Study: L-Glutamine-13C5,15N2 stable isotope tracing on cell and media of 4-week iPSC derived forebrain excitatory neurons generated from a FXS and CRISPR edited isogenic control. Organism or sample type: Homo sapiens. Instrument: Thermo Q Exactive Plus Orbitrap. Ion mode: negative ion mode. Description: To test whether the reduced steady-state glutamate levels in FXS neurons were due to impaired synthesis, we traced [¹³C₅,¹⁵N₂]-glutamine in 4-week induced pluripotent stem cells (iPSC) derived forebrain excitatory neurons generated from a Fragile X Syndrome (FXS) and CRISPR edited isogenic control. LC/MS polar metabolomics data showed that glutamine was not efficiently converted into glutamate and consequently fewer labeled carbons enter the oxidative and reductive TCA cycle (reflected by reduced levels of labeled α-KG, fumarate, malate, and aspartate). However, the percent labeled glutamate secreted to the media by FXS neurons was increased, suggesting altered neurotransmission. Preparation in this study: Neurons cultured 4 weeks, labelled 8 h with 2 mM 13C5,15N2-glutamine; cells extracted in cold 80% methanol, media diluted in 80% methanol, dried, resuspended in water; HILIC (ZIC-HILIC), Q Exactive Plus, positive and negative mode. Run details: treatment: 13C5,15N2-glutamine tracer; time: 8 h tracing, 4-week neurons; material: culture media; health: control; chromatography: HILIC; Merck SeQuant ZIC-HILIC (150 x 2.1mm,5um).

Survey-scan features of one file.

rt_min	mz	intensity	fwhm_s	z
7.45	438.985	9.4e4	6	1
7.45	246.099	9.1e4	4	-
7.46	360.011	1.2e5	6	-
7.46	473.095	1.1e5	6	-
7.46	471.079	9.1e4	7	-
7.48	191.019	7.0e5	13	-
7.48	247.040	3.2e5	19	-
7.48	239.077	2.4e5	10	-
7.48	199.062	1.2e5	6	-
7.48	218.068	1.1e5	6	-
7.48	158.035	1.0e5	9	-
7.48	146.045	1.0e5	16	-
7.48	108.044	9.6e4	9	-
7.48	233.043	9.1e4	6	-
7.50	160.841	6.5e5	11	-
7.50	99.007	6.0e5	17	-
7.50	162.838	5.5e5	11	-
7.50	132.867	4.0e5	34	-
7.50	169.833	3.0e5	7	-
7.50	187.097	2.0e5	24	-
7.50	167.836	2.0e5	7	-
7.50	134.864	1.8e5	42	-
7.50	156.066	1.8e5	24	-
7.50	217.021	1.5e5	10	-
7.50	217.018	1.4e5	11	-
7.50	171.831	1.2e5	7	-
7.50	245.078	1.0e5	7	-
7.50	154.086	9.6e4	13	-
7.51	368.125	3.1e5	11	-
7.53	197.807	7.4e5	9	-
7.53	195.810	6.7e5	9	-
7.53	136.050	6.1e5	6	-
7.53	199.804	3.6e5	9	-
7.53	197.093	1.1e5	17	-
7.53	136.862	1.1e5	9	-
7.53	172.051	1.1e5	9	-
7.53	366.058	9.6e4	8	-
7.55	71.012	8.0e5	7	-
7.55	146.024	1.1e5	27	-
7.55	212.075	9.5e4	11	-
7.55	215.135	9.5e4	10	-
7.55	90.970	9.0e4	23	-
7.57	293.011	4.6e5	10	-
7.57	292.073	3.1e5	10	1
7.57	215.041	2.6e5	16	-
7.57	295.007	1.8e5	11	-
7.57	269.213	1.3e5	23	-
7.57	185.154	9.7e4	9	-
7.57	74.992	9.0e4	7	-
7.57	213.186	8.6e4	6	-
7.60	176.009	3.4e5	7	-
7.60	117.055	9.3e4	7	-
7.62	215.046	1.1e5	17	-
7.65	162.066	7.7e5	6	-
7.65	198.078	7.2e5	6	-
7.65	189.077	7.0e5	6	-
7.65	187.062	6.9e5	6	-
7.65	144.056	6.6e5	6	-
7.65	93.008	6.4e5	6	-
7.65	160.051	6.3e5	6	-
7.65	146.071	6.3e5	6	-
7.65	146.035	6.2e5	6	-
7.65	172.062	6.1e5	6	-
7.65	173.046	5.8e5	6	-
7.65	149.046	5.7e5	7	-
7.65	133.040	5.5e5	6	-
7.65	177.077	5.4e5	6	-
7.65	116.024	5.2e5	6	-
7.65	213.089	5.1e5	6	-
7.65	214.073	4.9e5	6	-
7.65	173.082	4.9e5	6	-
7.65	201.078	4.9e5	6	-
7.65	119.024	4.8e5	6	-
7.65	210.078	4.7e5	6	-
7.65	216.089	4.7e5	6	-
7.65	184.062	4.7e5	6	-
7.65	259.091	4.5e5	7	1
7.65	156.056	4.5e5	4	-
7.65	225.089	4.2e5	3	-
7.65	190.073	4.1e5	6	-
7.65	135.055	4.1e5	6	-
7.65	164.046	4.0e5	6	-
7.65	228.089	3.8e5	5	-
7.65	158.046	3.8e5	6	-
7.65	89.013	3.7e5	4	-
7.65	212.094	3.6e5	4	-
7.65	161.082	3.4e5	6	-
7.65	119.060	3.3e5	6	-
7.65	196.062	3.3e5	6	-
7.65	123.019	3.2e5	6	-
7.65	191.057	3.1e5	7	-
7.65	150.030	3.1e5	6	-
7.65	166.061	3.0e5	7	-
7.65	96.055	3.0e5	6	-
7.65	120.019	3.0e5	6	-
7.65	200.053	2.9e5	9	-
7.65	200.093	2.9e5	6	-
7.65	204.089	2.8e5	6	-
7.65	230.105	2.7e5	3	-
7.65	138.030	2.6e5	9	-
7.65	176.046	2.5e5	6	-
7.65	174.078	2.5e5	7	-
7.65	165.077	2.5e5	6	-
7.65	205.072	2.5e5	9	-
7.65	255.100	2.4e5	3	-
7.65	191.093	2.4e5	7	-
7.65	203.057	2.4e5	6	-
7.65	177.041	2.3e5	7	-
7.65	151.050	2.2e5	9	-
7.65	427.127	2.2e5	21	-
7.65	176.082	2.1e5	4	-
7.65	239.105	2.0e5	3	-
7.65	135.067	1.9e5	10	-
7.65	162.030	1.9e5	6	-
7.65	243.100	1.9e5	6	-
7.65	164.082	1.9e5	9	-
7.65	151.062	1.8e5	7	-
7.65	244.084	1.8e5	6	-
7.65	232.084	1.7e5	3	-
7.65	223.073	1.7e5	3	-
7.65	257.116	1.6e5	3	-
7.65	240.089	1.6e5	7	-
7.65	242.105	1.6e5	5	-
7.65	170.046	1.5e5	6	-
7.65	253.084	1.4e5	6	-
7.65	213.078	1.4e5	7	-
7.65	153.030	1.4e5	7	-
7.65	234.100	1.4e5	4	-
7.65	230.068	1.4e5	4	-
7.65	278.116	1.4e5	4	-
7.65	227.105	1.3e5	6	-
7.65	252.100	1.3e5	3	-
7.65	115.058	1.3e5	31	-
7.65	266.116	1.3e5	4	-
7.65	269.116	1.3e5	5	-
7.65	212.053	1.2e5	7	-
7.65	117.045	1.2e5	6	-
7.65	246.100	1.2e5	4	-
7.65	222.078	1.2e5	4	-
7.65	264.100	1.1e5	5	-
7.65	240.100	1.1e5	4	-
7.65	138.019	1.1e5	29	-
7.65	141.018	1.1e5	11	-
7.65	254.105	1.1e5	4	-
7.65	249.089	1.1e5	3	-
7.65	267.100	1.0e5	9	-
7.65	227.068	1.0e5	7	-
7.65	226.109	1.0e5	4	-
7.65	282.111	9.9e4	6	-
7.65	270.111	9.8e4	3	-
7.65	231.088	9.6e4	6	-
7.65	276.100	9.3e4	4	-
7.65	268.095	9.3e4	6	-
7.65	140.034	9.1e4	24	-
7.65	221.067	8.7e4	6	-
7.65	227.093	8.4e4	4	-
7.65	205.035	8.2e4	13	-
7.67	108.019	5.9e5	6	-
7.67	152.045	3.4e5	17	-
7.67	211.074	2.2e5	14	-
7.67	352.094	2.1e5	11	-
7.67	241.084	2.0e5	5	-
7.67	229.084	1.9e5	5	-
7.67	226.073	1.7e5	5	-
7.67	220.084	1.4e5	3	-
7.67	251.105	1.3e5	9	-
7.67	119.047	1.1e5	9	-
7.67	258.100	9.5e4	6	-
7.67	294.111	8.4e4	4	-
7.69	306.100	6.8e5	11	1
7.69	271.103	4.4e5	8	1
7.69	122.063	3.4e5	14	-
7.69	72.008	3.1e5	14	-
7.69	375.154	2.3e5	10	1
7.69	305.104	1.5e5	10	1
7.69	302.128	1.2e5	9	-
7.69	373.129	1.0e5	10	-
7.69	95.933	9.9e4	10	-
7.70	353.090	7.1e5	14	1
7.72	463.094	1.6e5	14	-
7.72	135.011	1.1e5	16	-
7.74	242.052	2.2e5	4	-
7.74	118.054	1.8e5	9	-
7.74	140.983	1.2e5	10	-
7.74	212.065	1.0e5	10	-
7.76	282.065	3.6e5	17	1
7.76	282.034	2.1e5	14	-
7.76	367.130	1.3e5	23	-
7.76	131.064	1.3e5	10	-
7.76	211.083	1.2e5	16	-
7.76	401.076	1.1e5	17	-
7.76	192.988	1.0e5	13	-
7.76	238.128	9.2e4	11	-
7.79	283.114	6.1e5	10	-
7.79	125.034	5.6e5	9	-
7.79	116.024	3.9e5	6	-
7.79	110.024	3.5e5	38	-
7.79	152.046	3.3e5	11	-
7.79	359.120	2.9e5	14	1
7.79	96.008	2.5e5	10	-
